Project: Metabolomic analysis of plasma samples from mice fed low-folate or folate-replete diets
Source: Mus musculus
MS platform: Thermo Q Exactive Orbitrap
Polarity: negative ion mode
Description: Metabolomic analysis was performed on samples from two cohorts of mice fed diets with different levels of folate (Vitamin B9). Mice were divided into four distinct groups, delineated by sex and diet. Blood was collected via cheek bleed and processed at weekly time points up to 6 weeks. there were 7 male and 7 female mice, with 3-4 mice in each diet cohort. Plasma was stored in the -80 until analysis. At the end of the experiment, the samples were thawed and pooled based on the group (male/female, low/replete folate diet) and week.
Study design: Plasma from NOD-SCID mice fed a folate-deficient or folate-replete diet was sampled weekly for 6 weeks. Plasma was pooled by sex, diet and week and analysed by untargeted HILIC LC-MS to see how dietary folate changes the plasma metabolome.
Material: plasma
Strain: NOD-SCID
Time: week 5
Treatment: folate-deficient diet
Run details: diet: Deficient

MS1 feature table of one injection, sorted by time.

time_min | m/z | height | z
12.03 | 155.947 | 5.8e4 | -
12.03 | 742.543 | 4.3e4 | -
12.03 | 163.074 | 3.7e4 | -
12.05 | 313.005 | 9.4e4 | -
12.05 | 661.120 | 3.8e4 | -
12.07 | 611.149 | 5.2e5 | 1
12.07 | 614.152 | 1.7e5 | 1
12.07 | 258.921 | 1.5e5 | -
12.07 | 305.070 | 1.2e5 | 2
12.07 | 173.958 | 1.0e5 | -
12.07 | 639.138 | 8.8e4 | -
12.07 | 306.571 | 5.1e4 | -
12.07 | 298.914 | 5.0e4 | -
12.07 | 259.921 | 3.7e4 | -
12.09 | 232.925 | 2.1e5 | -
12.09 | 308.073 | 1.2e5 | 2
12.09 | 208.935 | 1.1e5 | -
12.09 | 633.131 | 7.5e4 | -
12.09 | 204.914 | 3.7e4 | -
12.09 | 655.112 | 3.7e4 | -
12.11 | 336.900 | 1.2e5 | 1
12.11 | 406.904 | 3.9e4 | -
12.13 | 236.922 | 4.0e4 | -
12.13 | 134.973 | 3.9e4 | -
12.15 | 276.932 | 5.8e4 | -
12.15 | 188.940 | 3.8e4 | -
12.17 | 554.126 | 1.1e5 | 1
12.17 | 366.928 | 1.1e5 | -
12.17 | 262.954 | 9.4e4 | -
12.17 | 228.932 | 4.4e4 | -
12.17 | 348.917 | 4.3e4 | -
12.17 | 206.047 | 3.8e4 | -
12.17 | 140.979 | 3.6e4 | -
12.19 | 288.950 | 4.0e5 | -
12.19 | 210.973 | 2.0e5 | -
12.19 | 78.959 | 1.9e5 | -
12.19 | 198.955 | 1.4e5 | -
12.19 | 340.932 | 1.2e5 | -
12.19 | 287.954 | 1.0e5 | -
12.19 | 270.940 | 9.8e4 | -
12.19 | 209.976 | 5.8e4 | -
12.19 | 122.968 | 5.6e4 | -
12.19 | 289.950 | 4.2e4 | -
12.19 | 250.948 | 3.6e4 | -
12.19 | 269.943 | 3.6e4 | -
12.21 | 247.058 | 4.6e4 | -
12.21 | 197.959 | 4.3e4 | -
12.23 | 238.901 | 5.9e4 | -
12.23 | 236.912 | 5.1e4 | -
12.23 | 390.983 | 4.3e4 | -
12.25 | 348.904 | 1.9e5 | -
12.25 | 218.945 | 1.6e5 | -
12.25 | 330.893 | 1.5e5 | -
12.25 | 270.926 | 1.5e5 | -
12.25 | 216.919 | 1.4e5 | -
12.25 | 158.935 | 1.2e5 | -
12.25 | 336.869 | 7.7e4 | -
12.25 | 260.874 | 7.3e4 | -
12.25 | 374.900 | 5.7e4 | -
12.25 | 229.003 | 5.2e4 | -
12.25 | 356.890 | 5.0e4 | -
12.25 | 200.987 | 3.8e4 | -
12.27 | 253.915 | 1.2e5 | -
12.27 | 238.892 | 1.2e5 | -
12.27 | 449.025 | 8.5e4 | -
12.27 | 278.912 | 5.6e4 | -
12.29 | 456.809 | 2.4e5 | -
12.29 | 338.855 | 1.0e5 | -
12.29 | 983.524 | 3.8e4 | -
12.31 | 132.868 | 2.8e5 | -
12.31 | 330.843 | 1.7e5 | -
12.31 | 352.834 | 1.4e5 | -
12.31 | 176.934 | 1.1e5 | -
12.31 | 175.937 | 1.1e5 | -
12.31 | 294.887 | 9.0e4 | -
12.31 | 136.863 | 7.4e4 | -
12.31 | 472.783 | 7.0e4 | -
12.31 | 156.927 | 6.6e4 | -
12.31 | 427.998 | 5.6e4 | -
12.31 | 217.909 | 5.2e4 | -
12.31 | 458.805 | 5.1e4 | -
12.31 | 374.854 | 5.1e4 | -
12.31 | 358.869 | 4.2e4 | -
12.33 | 232.884 | 2.6e5 | -
12.33 | 134.865 | 1.6e5 | -
12.33 | 79.957 | 1.1e5 | -
12.33 | 254.904 | 1.1e5 | -
12.33 | 434.827 | 6.9e4 | -
12.33 | 152.918 | 6.4e4 | -
12.33 | 312.882 | 5.6e4 | -
12.33 | 198.928 | 5.4e4 | -
12.33 | 256.891 | 4.7e4 | -
12.33 | 185.893 | 4.5e4 | -
12.33 | 414.821 | 4.3e4 | -
12.35 | 195.927 | 5.2e5 | -
12.35 | 176.917 | 4.3e5 | -
12.35 | 97.960 | 4.1e5 | -
12.35 | 218.906 | 3.5e5 | -
12.35 | 254.895 | 3.4e5 | -
12.35 | 314.878 | 2.5e5 | -
12.35 | 105.936 | 2.5e5 | -
12.35 | 292.896 | 1.6e5 | -
12.35 | 406.016 | 1.3e5 | -
12.35 | 276.877 | 1.2e5 | -
12.35 | 280.891 | 9.6e4 | -
12.35 | 198.920 | 7.5e4 | -
12.35 | 238.880 | 7.1e4 | -
12.35 | 178.913 | 5.4e4 | -
12.35 | 237.884 | 4.1e4 | -
12.35 | 120.938 | 3.8e4 | -
12.35 | 371.067 | 3.8e4 | -
12.35 | 382.830 | 3.7e4 | -
12.37 | 138.971 | 3.2e5 | -
12.37 | 114.936 | 1.8e5 | -
12.37 | 315.866 | 7.9e4 | -
12.37 | 396.826 | 6.2e4 | -
12.37 | 356.834 | 3.6e4 | -
12.39 | 96.970 | 4.0e5 | -
12.39 | 87.009 | 3.5e5 | -
12.39 | 115.077 | 3.3e5 | -
12.39 | 308.049 | 2.0e5 | -
12.39 | 96.986 | 1.1e5 | -
12.39 | 136.940 | 7.5e4 | -
12.39 | 450.791 | 6.9e4 | -
12.39 | 218.914 | 5.2e4 | -
12.41 | 196.867 | 2.0e5 | -
12.41 | 554.766 | 5.0e4 | -
12.41 | 316.872 | 4.4e4 | -
12.41 | 84.009 | 4.1e4 | -
12.43 | 434.814 | 2.2e5 | -
12.43 | 296.974 | 1.6e5 | -
12.43 | 316.862 | 1.6e5 | -
12.43 | 436.811 | 5.5e4 | -
12.43 | 412.843 | 5.4e4 | -
12.45 | 391.034 | 4.2e5 | -
12.45 | 143.108 | 4.1e5 | -
12.45 | 190.949 | 1.9e5 | -
12.45 | 312.934 | 1.2e5 | -
12.45 | 390.037 | 1.1e5 | -
12.45 | 194.028 | 9.2e4 | -
12.45 | 408.924 | 8.8e4 | -
12.45 | 576.760 | 6.1e4 | -
12.45 | 239.060 | 4.7e4 | -
12.45 | 336.848 | 4.1e4 | -
12.47 | 288.988 | 3.8e5 | -
12.47 | 238.892 | 8.3e4 | -
12.47 | 206.946 | 8.0e4 | -
12.47 | 183.103 | 5.4e4 | -
12.47 | 167.108 | 5.0e4 | -
12.47 | 279.953 | 4.6e4 | -
12.47 | 191.000 | 4.6e4 | -
12.47 | 873.676 | 3.7e4 | -
12.47 | 122.073 | 3.5e4 | -
12.47 | 156.067 | 3.5e4 | -
12.48 | 126.989 | 2.3e5 | -
12.48 | 218.945 | 1.4e5 | -
12.48 | 310.957 | 9.1e4 | -
12.48 | 134.916 | 8.8e4 | -
12.48 | 332.939 | 7.8e4 | -
12.48 | 216.020 | 5.7e4 | -
12.48 | 169.000 | 5.6e4 | -
12.48 | 406.993 | 5.0e4 | -
12.48 | 110.025 | 4.1e4 | -
12.48 | 155.072 | 4.0e4 | -
12.50 | 212.990 | 4.4e5 | 1
12.50 | 310.970 | 4.1e5 | -
12.50 | 231.000 | 3.3e5 | 1
12.50 | 189.125 | 2.6e5 | 1
12.50 | 217.017 | 1.6e5 | -
12.50 | 430.919 | 6.8e4 | -
12.50 | 432.938 | 5.5e4 | -
12.50 | 228.976 | 5.3e4 | -
12.50 | 405.017 | 5.2e4 | -
12.50 | 130.999 | 5.0e4 | -
12.50 | 336.869 | 4.2e4 | -
12.50 | 763.567 | 3.8e4 | -
12.52 | 147.030 | 4.0e5 | -
12.52 | 450.949 | 2.5e5 | 1
12.52 | 405.030 | 1.3e5 | -
12.52 | 332.951 | 1.2e5 | -
12.52 | 154.999 | 1.0e5 | -
12.52 | 449.953 | 9.5e4 | -
12.52 | 170.119 | 5.2e4 | -
12.52 | 246.978 | 4.5e4 | -
12.52 | 125.025 | 3.7e4 | -
12.54 | 191.028 | 5.0e5 | -
12.54 | 213.002 | 2.3e5 | -
12.54 | 191.090 | 2.0e5 | -
12.54 | 191.049 | 8.2e4 | -
12.54 | 252.982 | 7.3e4 | -
12.54 | 822.582 | 4.0e4 | -
12.54 | 867.565 | 3.7e4 | -
12.54 | 125.061 | 3.6e4 | -
12.56 | 234.984 | 1.0e5 | -
12.56 | 238.128 | 6.6e4 | -
12.56 | 197.958 | 4.9e4 | -
12.56 | 332.961 | 4.7e4 | -
12.56 | 250.987 | 4.4e4 | -
12.56 | 211.107 | 3.9e4 | -
12.58 | 264.161 | 9.4e4 | -
